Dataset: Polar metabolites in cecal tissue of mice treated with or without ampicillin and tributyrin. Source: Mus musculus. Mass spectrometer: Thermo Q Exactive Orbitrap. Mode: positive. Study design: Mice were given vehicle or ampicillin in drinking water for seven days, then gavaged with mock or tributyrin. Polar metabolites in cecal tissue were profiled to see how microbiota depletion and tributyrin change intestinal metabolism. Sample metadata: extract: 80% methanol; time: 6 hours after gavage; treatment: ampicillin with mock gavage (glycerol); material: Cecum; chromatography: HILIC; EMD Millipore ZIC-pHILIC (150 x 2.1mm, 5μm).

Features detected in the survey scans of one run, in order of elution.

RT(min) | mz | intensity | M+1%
18.01 | 125.986 | 6.4e4 | -
18.01 | 104.045 | 5.9e4 | -
18.01 | 114.077 | 5.5e4 | -
18.04 | 61.053 | 3.6e5 | -
18.04 | 130.086 | 2.5e5 | -
18.04 | 271.054 | 4.5e4 | -
18.11 | 86.909 | 4.3e5 | -
18.14 | 175.144 | 2.7e5 | 9
18.14 | 273.653 | 9.3e4 | -
18.14 | 295.999 | 9.1e4 | -
18.14 | 238.038 | 6.2e4 | -
18.14 | 372.216 | 4.7e4 | -
18.14 | 493.200 | 2.1e5 | 19
18.17 | 147.113 | 8.2e4 | -
18.17 | 657.122 | 1.7e5 | 25
18.17 | 515.208 | 6.2e4 | 20
18.17 | 444.032 | 5.4e4 | 18
18.17 | 682.306 | 5.1e4 | -
18.20 | 144.102 | 3.8e5 | 8
18.20 | 60.045 | 1.7e5 | -
18.21 | 695.079 | 9.9e4 | 28
18.21 | 453.208 | 9.2e4 | 17
18.21 | 697.061 | 7.8e4 | 30
18.21 | 546.299 | 6.1e4 | -
18.23 | 90.055 | 4.8e5 | -
18.23 | 72.983 | 1.2e5 | -
18.23 | 346.047 | 4.6e4 | -
18.24 | 673.097 | 3.7e5 | 27
18.26 | 277.095 | 2.0e5 | 15
18.27 | 484.116 | 3.2e5 | 18
18.27 | 657.148 | 3.2e5 | 26
18.27 | 711.052 | 2.7e5 | 29
18.27 | 538.127 | 5.6e4 | -
18.29 | 174.896 | 8.3e4 | -
18.30 | 749.008 | 1.1e5 | 37
18.30 | 787.042 | 5.9e4 | -
18.30 | 669.079 | 4.6e4 | 63
18.32 | 308.081 | 2.8e5 | 36
18.32 | 209.069 | 2.5e5 | 11
18.32 | 347.121 | 5.5e4 | -
18.33 | 764.982 | 2.1e5 | 38
18.33 | 786.964 | 6.8e4 | 36
18.33 | 862.956 | 5.0e4 | 32
18.36 | 212.852 | 8.6e4 | -
18.36 | 222.029 | 5.2e4 | -
18.36 | 802.938 | 1.2e5 | 35
18.36 | 547.130 | 6.4e4 | -
18.39 | 90.055 | 4.5e5 | -
18.39 | 232.040 | 2.4e5 | -
18.39 | 139.098 | 2.1e5 | -
18.39 | 119.089 | 2.0e5 | -
18.39 | 138.919 | 7.1e4 | -
18.39 | 556.138 | 6.7e4 | 22
18.42 | 122.924 | 2.8e5 | -
18.42 | 199.084 | 6.2e4 | -
18.45 | 212.842 | 1.1e5 | -
18.45 | 268.809 | 4.3e4 | -
18.49 | 174.886 | 9.2e4 | -
18.52 | 104.107 | 2.4e5 | -
18.58 | 376.788 | 8.1e4 | -
18.59 | 576.700 | 6.8e4 | 7
18.59 | 476.744 | 5.4e4 | -
18.59 | 638.700 | 5.4e4 | -
18.59 | 514.700 | 4.8e4 | 7
18.62 | 133.097 | 5.0e5 | 7
18.62 | 115.086 | 1.1e5 | -
18.62 | 234.840 | 5.5e4 | -
18.62 | 278.829 | 4.5e4 | -
18.65 | 72.982 | 1.0e5 | -
18.66 | 676.656 | 6.3e4 | -
18.68 | 178.873 | 6.1e5 | -
18.68 | 138.919 | 1.8e5 | -
18.68 | 232.842 | 1.8e5 | -
18.68 | 276.831 | 1.5e5 | -
18.68 | 314.787 | 1.0e5 | -
18.68 | 260.837 | 5.8e4 | -
18.68 | 98.926 | 4.9e4 | -
18.71 | 332.162 | 1.0e5 | -
18.71 | 334.012 | 9.8e4 | -
18.71 | 124.923 | 9.4e4 | -
18.71 | 58.065 | 5.5e4 | -
18.78 | 79.990 | 2.5e5 | -
18.81 | 216.868 | 1.4e5 | -
18.81 | 243.981 | 1.2e5 | -
18.81 | 244.863 | 6.4e4 | -
18.81 | 298.813 | 5.8e4 | -
18.81 | 260.858 | 4.9e4 | -
18.81 | 156.042 | 4.5e4 | -
18.85 | 282.840 | 6.3e4 | -
18.85 | 210.089 | 4.6e4 | -
18.88 | 228.889 | 6.4e4 | -
18.91 | 80.954 | 1.8e5 | -
18.91 | 200.894 | 1.6e5 | -
18.94 | 106.950 | 1.7e5 | -
18.94 | 122.945 | 8.2e4 | -
18.94 | 266.866 | 6.8e4 | -
18.94 | 198.923 | 6.1e4 | -
18.94 | 268.881 | 4.8e4 | -
18.98 | 184.920 | 3.1e5 | -
18.98 | 106.971 | 1.9e5 | -
